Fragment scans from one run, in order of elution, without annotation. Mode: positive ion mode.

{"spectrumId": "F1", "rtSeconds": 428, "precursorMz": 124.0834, "mz_array": [113.960, 114.074, 124.086], "intensity_array": [53, 13, 1000]}

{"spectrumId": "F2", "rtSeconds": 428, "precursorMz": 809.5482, "mz_array": [133.081, 185.151, 297.011, 593.355, 749.525, 805.592, 806.597, 807.544, 807.608, 809.559], "intensity_array": [12, 9, 10, 10, 9, 21, 38, 44, 19, 1000]}

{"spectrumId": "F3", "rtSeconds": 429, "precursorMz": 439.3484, "mz_array": [103.080, 135.120, 191.175, 192.184, 203.176, 205.189, 206.194, 247.167, 317.186, 439.355], "intensity_array": [171, 198, 425, 249, 370, 224, 271, 438, 159, 1000]}

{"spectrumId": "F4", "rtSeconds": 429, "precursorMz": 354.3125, "mz_array": [99.061, 143.003, 166.146, 295.283, 312.270, 313.286, 314.299, 317.340, 331.301, 354.315], "intensity_array": [180, 145, 129, 135, 135, 290, 323, 132, 860, 1000]}

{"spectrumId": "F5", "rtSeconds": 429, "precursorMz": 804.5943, "mz_array": [133.081, 177.112, 284.176, 389.724, 510.657, 664.942, 746.525, 802.459, 802.534, 804.602], "intensity_array": [81, 96, 71, 57, 84, 56, 61, 57, 65, 1000]}

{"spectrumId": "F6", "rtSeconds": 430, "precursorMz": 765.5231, "mz_array": [133.089, 158.073, 206.906, 549.335, 559.280, 761.578, 762.590, 763.527, 763.584, 765.529], "intensity_array": [7, 7, 7, 8, 12, 23, 24, 27, 8, 1000]}

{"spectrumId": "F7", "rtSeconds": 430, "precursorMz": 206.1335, "mz_array": [102.058, 103.054, 170.116, 182.995, 188.127, 189.130], "intensity_array": [687, 484, 571, 398, 1000, 516]}

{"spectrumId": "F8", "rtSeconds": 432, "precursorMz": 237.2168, "mz_array": [107.083, 108.085, 112.080, 125.130, 135.117, 139.986, 178.163, 179.140, 219.200, 237.220], "intensity_array": [139, 110, 160, 139, 104, 133, 106, 46, 371, 1000]}

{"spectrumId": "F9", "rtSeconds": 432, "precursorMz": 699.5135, "mz_array": [89.056, 133.084, 147.096, 161.117, 177.105, 221.141, 228.119, 503.301, 504.307, 696.445], "intensity_array": [178, 472, 162, 247, 163, 262, 167, 1000, 355, 203]}

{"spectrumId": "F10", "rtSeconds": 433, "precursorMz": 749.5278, "mz_array": [158.088, 205.140, 284.047, 346.016, 397.298, 497.368, 745.577, 746.589, 747.474, 747.579], "intensity_array": [380, 325, 336, 432, 358, 443, 336, 1000, 336, 395]}

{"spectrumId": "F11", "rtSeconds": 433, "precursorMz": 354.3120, "mz_array": [99.062, 101.042, 109.103, 149.092, 247.083, 311.140, 320.176, 331.300, 332.310, 354.317], "intensity_array": [371, 146, 129, 118, 135, 125, 151, 327, 192, 1000]}

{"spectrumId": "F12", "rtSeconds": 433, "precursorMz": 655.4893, "mz_array": [133.087, 147.099, 157.121, 249.187, 276.204, 293.177, 311.278, 459.281, 460.293, 653.378], "intensity_array": [236, 174, 110, 113, 107, 110, 121, 1000, 181, 130]}

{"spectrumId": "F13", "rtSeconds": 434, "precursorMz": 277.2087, "mz_array": [115.963, 167.031, 184.892, 235.126, 247.121, 277.212], "intensity_array": [109, 139, 138, 172, 120, 1000]}

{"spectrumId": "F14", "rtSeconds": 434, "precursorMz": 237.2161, "mz_array": [107.081, 121.098, 135.117, 137.127, 149.134, 177.168, 217.038, 219.210, 220.214, 237.218], "intensity_array": [78, 48, 98, 67, 62, 59, 50, 529, 62, 1000]}

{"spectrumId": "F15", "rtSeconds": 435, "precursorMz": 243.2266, "mz_array": [81.069, 89.059, 101.057, 117.087, 123.118, 125.131, 131.104, 149.122, 201.095, 202.185], "intensity_array": [734, 677, 863, 1000, 637, 653, 637, 726, 645, 742]}

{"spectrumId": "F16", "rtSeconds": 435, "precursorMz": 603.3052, "mz_array": [133.080, 285.279, 479.329, 484.370, 497.356, 523.420, 563.378, 599.904, 600.891, 603.314], "intensity_array": [47, 35, 39, 36, 51, 54, 49, 42, 34, 1000]}

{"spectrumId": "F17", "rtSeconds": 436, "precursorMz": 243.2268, "mz_array": [81.070, 101.055, 109.091, 121.101, 131.094, 139.116, 149.131, 168.139, 197.989, 201.104], "intensity_array": [1000, 570, 877, 851, 517, 746, 921, 666, 579, 623]}

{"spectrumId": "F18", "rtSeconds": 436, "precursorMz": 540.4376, "mz_array": [89.058, 133.083, 283.174, 327.159, 327.200, 328.210, 497.352, 498.369, 523.416, 540.443], "intensity_array": [86, 132, 52, 56, 1000, 185, 240, 139, 106, 685]}

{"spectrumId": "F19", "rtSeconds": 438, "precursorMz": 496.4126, "mz_array": [101.057, 133.085, 177.107, 239.143, 283.173, 283.230, 284.177, 479.387, 480.395, 496.415], "intensity_array": [49, 261, 52, 52, 1000, 56, 152, 159, 120, 332]}

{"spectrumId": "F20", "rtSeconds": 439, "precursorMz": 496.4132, "mz_array": [87.077, 111.037, 133.084, 177.112, 275.167, 283.172, 327.232, 480.387, 493.321, 494.570], "intensity_array": [129, 131, 139, 169, 142, 1000, 131, 169, 142, 346]}

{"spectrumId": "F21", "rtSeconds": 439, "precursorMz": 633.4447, "mz_array": [149.133, 259.238, 273.172, 286.072, 303.244, 327.228, 328.233, 368.254, 369.258, 468.240], "intensity_array": [73, 61, 53, 61, 57, 1000, 199, 257, 52, 84]}

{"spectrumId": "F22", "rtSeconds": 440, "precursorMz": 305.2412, "mz_array": [109.097, 149.133, 161.131, 177.160, 187.152, 189.163, 259.240, 260.246, 287.237, 305.244], "intensity_array": [46, 73, 53, 67, 45, 55, 653, 50, 67, 1000]}

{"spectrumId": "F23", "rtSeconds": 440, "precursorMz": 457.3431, "mz_array": [91.049, 111.113, 133.082, 147.102, 173.124, 177.110, 178.115, 256.824, 440.402, 457.347], "intensity_array": [24, 26, 28, 23, 27, 38, 24, 21, 21, 1000]}

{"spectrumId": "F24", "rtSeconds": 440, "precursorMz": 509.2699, "mz_array": [89.058, 133.087, 147.096, 161.115, 191.124, 229.213, 453.219, 494.413, 507.347, 509.275], "intensity_array": [105, 109, 103, 68, 91, 111, 78, 58, 71, 1000]}

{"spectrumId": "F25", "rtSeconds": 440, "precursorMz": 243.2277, "mz_array": [85.102, 87.040, 97.066, 117.089, 149.090, 177.151, 179.172, 203.146, 226.182, 243.226], "intensity_array": [64, 41, 53, 84, 72, 57, 55, 39, 91, 1000]}

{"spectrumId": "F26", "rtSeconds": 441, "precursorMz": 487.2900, "mz_array": [201.182, 263.043, 319.107, 320.102, 332.228, 375.170, 431.243, 432.240, 484.366, 485.240], "intensity_array": [156, 323, 181, 154, 201, 1000, 431, 236, 162, 398]}

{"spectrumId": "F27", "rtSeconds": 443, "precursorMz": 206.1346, "mz_array": [152.108, 170.115, 206.136], "intensity_array": [89, 59, 1000]}

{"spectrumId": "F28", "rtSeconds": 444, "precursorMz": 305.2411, "mz_array": [125.132, 135.112, 149.131, 175.146, 177.162, 181.121, 189.160, 259.241, 260.245, 287.237], "intensity_array": [78, 76, 106, 55, 102, 89, 68, 1000, 96, 270]}

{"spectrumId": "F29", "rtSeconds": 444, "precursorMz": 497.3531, "mz_array": [87.080, 118.090, 203.121, 250.177, 373.214, 441.250, 479.388, 494.561, 495.572, 497.358], "intensity_array": [120, 49, 70, 51, 51, 62, 73, 49, 47, 1000]}

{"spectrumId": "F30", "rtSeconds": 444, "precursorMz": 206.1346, "mz_array": [102.061, 142.121, 170.113, 188.122, 206.135], "intensity_array": [93, 108, 77, 93, 1000]}

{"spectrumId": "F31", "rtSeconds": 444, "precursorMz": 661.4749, "mz_array": [89.054, 147.097, 203.158, 333.217, 354.283, 427.207, 473.316, 477.314, 497.367, 624.419], "intensity_array": [471, 1000, 448, 454, 804, 420, 425, 460, 580, 437]}

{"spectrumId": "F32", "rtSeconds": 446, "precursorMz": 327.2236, "mz_array": [98.962, 219.207, 226.206, 265.028, 267.269, 270.258, 283.325, 285.144, 325.268, 327.226], "intensity_array": [44, 71, 74, 83, 114, 71, 76, 19, 130, 1000]}

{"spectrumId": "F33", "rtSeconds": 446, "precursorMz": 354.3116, "mz_array": [99.065, 113.079, 132.086, 247.163, 259.237, 314.290, 315.303, 331.300, 352.275, 352.324], "intensity_array": [189, 233, 250, 161, 185, 163, 180, 1000, 170, 159]}

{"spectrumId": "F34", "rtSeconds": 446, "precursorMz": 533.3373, "mz_array": [89.060, 148.103, 177.109, 185.185, 201.166, 228.116, 233.183, 457.347, 517.029, 533.341], "intensity_array": [91, 83, 218, 97, 91, 101, 75, 117, 101, 1000]}

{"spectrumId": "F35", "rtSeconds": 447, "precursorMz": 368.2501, "mz_array": [151.109, 198.060, 199.029, 287.200, 315.180, 323.146, 327.230, 328.227, 329.229, 345.236], "intensity_array": [204, 136, 315, 141, 182, 141, 672, 177, 257, 1000]}

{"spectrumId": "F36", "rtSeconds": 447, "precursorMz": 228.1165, "mz_array": [119.977, 142.987, 211.119, 228.119], "intensity_array": [92, 174, 84, 1000]}

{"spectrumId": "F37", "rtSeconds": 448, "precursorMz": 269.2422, "mz_array": [93.068, 107.084, 125.095, 137.135, 139.108, 180.137, 233.228, 251.232, 252.243, 269.238], "intensity_array": [304, 332, 295, 310, 279, 373, 652, 1000, 357, 561]}

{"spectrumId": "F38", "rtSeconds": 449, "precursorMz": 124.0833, "mz_array": [84.946, 107.059, 108.065, 124.085], "intensity_array": [57, 61, 58, 1000]}

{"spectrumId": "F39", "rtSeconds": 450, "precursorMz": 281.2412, "mz_array": [95.088, 111.113, 125.100, 135.123, 139.143, 199.166, 245.226, 246.233, 263.236, 264.251], "intensity_array": [446, 388, 342, 339, 380, 281, 577, 409, 1000, 626]}

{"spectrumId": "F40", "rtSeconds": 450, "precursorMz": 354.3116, "mz_array": [99.055, 101.039, 102.042, 117.073, 140.088, 295.283, 313.289, 331.302, 332.306, 354.316], "intensity_array": [117, 131, 103, 102, 88, 108, 187, 855, 124, 1000]}

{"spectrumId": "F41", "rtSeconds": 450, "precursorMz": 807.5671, "mz_array": [127.151, 203.161, 549.784, 570.313, 614.347, 752.188, 804.583, 804.861, 805.575, 807.574], "intensity_array": [23, 27, 24, 23, 26, 23, 23, 30, 71, 1000]}

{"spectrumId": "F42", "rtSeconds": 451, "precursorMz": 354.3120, "mz_array": [163.118, 199.147, 279.234, 295.314, 313.292, 314.297, 331.300, 332.258, 332.307, 337.301], "intensity_array": [68, 98, 57, 60, 57, 62, 1000, 74, 280, 74]}

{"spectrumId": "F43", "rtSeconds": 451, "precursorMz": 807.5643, "mz_array": [85.103, 103.074, 203.159, 240.870, 243.119, 303.974, 345.201, 503.312, 717.456, 805.563], "intensity_array": [526, 468, 485, 462, 438, 596, 561, 433, 433, 1000]}

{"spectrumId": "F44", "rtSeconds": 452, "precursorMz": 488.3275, "mz_array": [131.118, 133.083, 147.096, 169.086, 205.135, 292.080, 337.254, 381.264, 485.244, 488.328], "intensity_array": [88, 91, 89, 97, 84, 90, 109, 90, 191, 1000]}

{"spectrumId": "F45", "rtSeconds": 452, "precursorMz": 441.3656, "mz_array": [109.098, 167.105, 191.177, 203.175, 205.192, 217.192, 219.208, 237.180, 425.374, 441.369], "intensity_array": [103, 62, 235, 60, 154, 50, 69, 62, 80, 1000]}

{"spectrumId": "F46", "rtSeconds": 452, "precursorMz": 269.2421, "mz_array": [97.064, 97.099, 99.114, 157.121, 172.139, 207.039, 233.225, 251.236, 252.242, 269.243], "intensity_array": [398, 547, 584, 335, 264, 270, 1000, 702, 340, 345]}

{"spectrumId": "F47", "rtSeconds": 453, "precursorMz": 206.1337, "mz_array": [76.073, 85.061, 102.052, 170.118, 188.130, 202.992, 206.137], "intensity_array": [72, 68, 167, 48, 134, 80, 1000]}

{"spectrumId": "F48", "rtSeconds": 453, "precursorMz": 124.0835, "mz_array": [81.342, 115.961, 124.087], "intensity_array": [125, 350, 1000]}

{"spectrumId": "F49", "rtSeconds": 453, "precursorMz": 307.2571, "mz_array": [93.060, 109.112, 135.116, 161.128, 191.179, 201.175, 243.228, 271.144, 272.247, 307.261], "intensity_array": [93, 123, 103, 87, 102, 149, 99, 90, 90, 1000]}

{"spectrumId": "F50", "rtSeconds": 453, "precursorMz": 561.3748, "mz_array": [89.057, 145.124, 243.235, 259.150, 259.227, 481.358, 558.365, 558.926, 559.412, 561.376], "intensity_array": [160, 100, 91, 78, 80, 74, 158, 75, 492, 1000]}

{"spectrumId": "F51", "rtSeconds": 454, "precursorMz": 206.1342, "mz_array": [102.054, 103.073, 135.110, 170.117, 171.121, 188.126, 206.136], "intensity_array": [49, 102, 62, 81, 82, 124, 1000]}

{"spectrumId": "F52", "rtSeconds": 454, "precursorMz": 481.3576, "mz_array": [99.113, 101.057, 223.061, 224.059, 228.202, 281.092, 293.191, 389.311, 438.186, 479.362], "intensity_array": [854, 1000, 781, 823, 802, 760, 604, 698, 635, 667]}

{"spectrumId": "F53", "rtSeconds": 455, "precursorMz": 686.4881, "mz_array": [131.094, 147.101, 226.105, 228.118, 451.283, 485.245, 637.496, 642.907, 684.452, 684.528], "intensity_array": [105, 102, 111, 1000, 98, 111, 97, 158, 115, 114]}

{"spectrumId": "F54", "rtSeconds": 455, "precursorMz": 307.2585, "mz_array": [82.943, 101.074, 107.088, 110.067, 159.113, 165.124, 191.177, 233.190, 266.282, 271.239], "intensity_array": [682, 635, 435, 430, 524, 1000, 435, 518, 441, 618]}

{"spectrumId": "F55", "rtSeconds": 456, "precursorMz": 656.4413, "mz_array": [89.057, 178.187, 199.092, 228.127, 352.753, 512.388, 547.340, 653.967, 654.462, 656.440], "intensity_array": [271, 142, 172, 129, 151, 135, 158, 182, 132, 1000]}

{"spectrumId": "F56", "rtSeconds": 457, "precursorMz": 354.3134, "mz_array": [103.056, 117.072, 129.074, 147.083, 273.221, 313.293, 331.302, 332.308, 333.305, 354.318], "intensity_array": [48, 56, 59, 114, 43, 225, 650, 157, 48, 1000]}

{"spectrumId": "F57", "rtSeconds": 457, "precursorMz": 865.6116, "mz_array": [228.116, 327.222, 385.192, 499.093, 546.384, 574.307, 587.228, 862.677, 863.541, 865.619], "intensity_array": [24, 20, 20, 27, 22, 24, 23, 32, 21, 1000]}

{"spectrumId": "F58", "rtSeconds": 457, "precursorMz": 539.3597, "mz_array": [89.062, 130.082, 133.081, 147.093, 241.246, 268.155, 323.232, 356.233, 533.347, 539.364], "intensity_array": [77, 74, 56, 69, 62, 63, 84, 57, 63, 1000]}

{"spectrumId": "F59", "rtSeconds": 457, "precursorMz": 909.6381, "mz_array": [101.094, 219.170, 529.281, 656.430, 905.689, 906.600, 906.696, 907.615, 907.807, 909.648], "intensity_array": [28, 22, 39, 25, 33, 31, 21, 38, 20, 1000]}

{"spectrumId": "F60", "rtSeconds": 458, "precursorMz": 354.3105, "mz_array": [75.023, 99.064, 129.079, 168.102, 231.219, 285.258, 313.289, 315.294, 331.301, 332.302], "intensity_array": [78, 100, 80, 79, 69, 71, 116, 88, 1000, 195]}

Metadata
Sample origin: Homo sapiens
Mass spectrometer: maXis
Preparation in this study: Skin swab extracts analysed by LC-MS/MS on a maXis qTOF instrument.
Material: skin swab extract
Dataset: skin swabs
MassIVE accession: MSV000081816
